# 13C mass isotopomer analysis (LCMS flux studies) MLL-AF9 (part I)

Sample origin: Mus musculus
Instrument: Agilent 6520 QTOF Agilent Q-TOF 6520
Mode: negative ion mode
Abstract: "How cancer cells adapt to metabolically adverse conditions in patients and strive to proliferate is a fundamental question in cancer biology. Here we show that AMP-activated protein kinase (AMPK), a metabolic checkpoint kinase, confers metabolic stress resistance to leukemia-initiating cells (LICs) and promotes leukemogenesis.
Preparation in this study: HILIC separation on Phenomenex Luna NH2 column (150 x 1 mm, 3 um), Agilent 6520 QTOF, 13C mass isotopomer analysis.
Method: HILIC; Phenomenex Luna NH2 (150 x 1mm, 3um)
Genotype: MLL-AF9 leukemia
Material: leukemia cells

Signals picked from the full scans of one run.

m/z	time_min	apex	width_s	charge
307.078	20.96	1.2e3	68	-
283.262	20.97	1.8e3	29	-
274.051	20.99	1.8e3	66	-
156.944	21.02	2.2e3	69	-
486.245	21.02	1.3e3	22	-
617.233	21.04	1.4e3	12	-
338.895	21.06	1.6e3	35	-
263.004	21.09	1.2e3	17	-
197.806	21.11	1.7e3	43	-
235.180	21.11	1.4e3	64	-
246.889	21.14	1.5e3	57	-
108.899	21.14	1.4e3	10	-
217.003	21.21	1.3e3	28	-
275.933	21.24	1.4e3	66	-
108.901	21.24	1.2e3	45	-
271.157	21.24	1.2e3	50	-
276.933	21.29	3.9e3	7	-
275.936	21.31	1.5e3	11	-
198.954	21.32	2.0e3	12	-
618.233	21.34	2.1e3	174	-
381.903	21.34	1.2e3	47	-
388.132	21.36	1.3e3	10	-
196.902	21.37	2.8e3	65	1
196.904	21.39	1.9e3	10	-
441.871	21.39	1.3e3	53	-
617.237	21.44	1.5e3	190	-
247.039	21.46	3.6e3	72	-
635.248	21.49	1.5e3	187	-
115.076	21.51	1.7e3	107	-
439.874	21.54	1.5e3	63	-
141.016	21.56	1.7e3	126	-
257.818	21.57	1.3e3	119	-
331.096	21.59	1.2e3	16	-
255.821	21.62	1.2e3	192	-
292.888	21.64	2.4e3	18	-
195.810	21.66	1.3e3	43	-
263.005	21.79	1.4e3	24	-
257.817	21.79	1.3e3	8	-
287.912	21.84	1.3e3	38	-
277.932	21.87	1.2e3	22	-
338.895	21.92	2.3e3	62	-
325.022	21.94	1.3e3	12	-
249.033	21.96	1.6e3	8	-
263.005	22.01	1.3e3	9	-
197.807	22.12	1.8e3	67	-
487.280	22.12	1.5e3	72	-
257.818	22.12	1.3e3	40	-
194.906	22.19	1.3e3	8	-
217.003	22.19	1.3e3	53	-
434.892	22.22	1.5e3	150	-
315.901	22.24	1.2e3	12	-
670.222	22.26	1.8e3	324	-
249.032	22.27	1.5e3	9	-
263.006	22.29	1.4e3	9	-
292.890	22.31	3.0e3	94	-
287.911	22.31	1.2e3	52	-
318.887	22.39	1.9e3	97	-
277.931	22.39	1.2e3	40	-
249.035	22.41	1.5e3	28	-
195.810	22.42	1.7e3	44	-
198.953	22.44	2.2e3	143	-
442.869	22.47	1.3e3	72	-
333.916	22.47	1.2e3	49	-
274.880	22.51	1.8e3	70	1
380.905	22.54	4.2e3	281	-
275.934	22.56	2.0e3	207	-
219.844	22.56	1.4e3	86	-
439.875	22.59	2.5e3	143	-
672.223	22.61	1.2e3	35	-
278.929	22.62	1.2e3	59	-
209.934	22.67	1.5e3	112	-
345.090	22.76	1.4e3	80	-
234.921	22.77	4.4e3	232	-
381.905	22.77	1.2e3	176	-
263.005	22.81	1.5e3	28	-
255.822	22.82	1.2e3	45	-
440.871	22.84	4.7e3	300	-
209.934	22.84	1.5e3	156	-
247.040	22.89	2.7e3	66	-
263.008	22.91	1.7e3	10	-
261.919	22.94	1.2e3	63	-
277.931	22.96	1.3e3	134	-
143.107	22.96	1.3e3	47	-
441.871	23.02	2.0e3	279	-
248.970	23.04	2.9e3	14	-
194.902	23.16	1.3e3	6	-
395.866	23.16	1.2e3	55	-
487.280	23.21	1.3e3	77	-
196.903	23.22	2.9e3	291	-
249.034	23.22	1.4e3	38	-
198.954	23.26	2.6e3	80	-
331.918	23.31	3.7e3	367	-
248.972	23.39	3.2e3	47	-
379.908	23.44	2.0e3	258	-
503.273	23.44	1.3e3	34	-
249.036	23.47	1.5e3	27	-
636.243	23.51	1.6e3	150	-
307.078	23.54	1.4e3	131	-
288.910	23.57	2.8e3	158	-
379.911	23.57	1.7e3	7	-
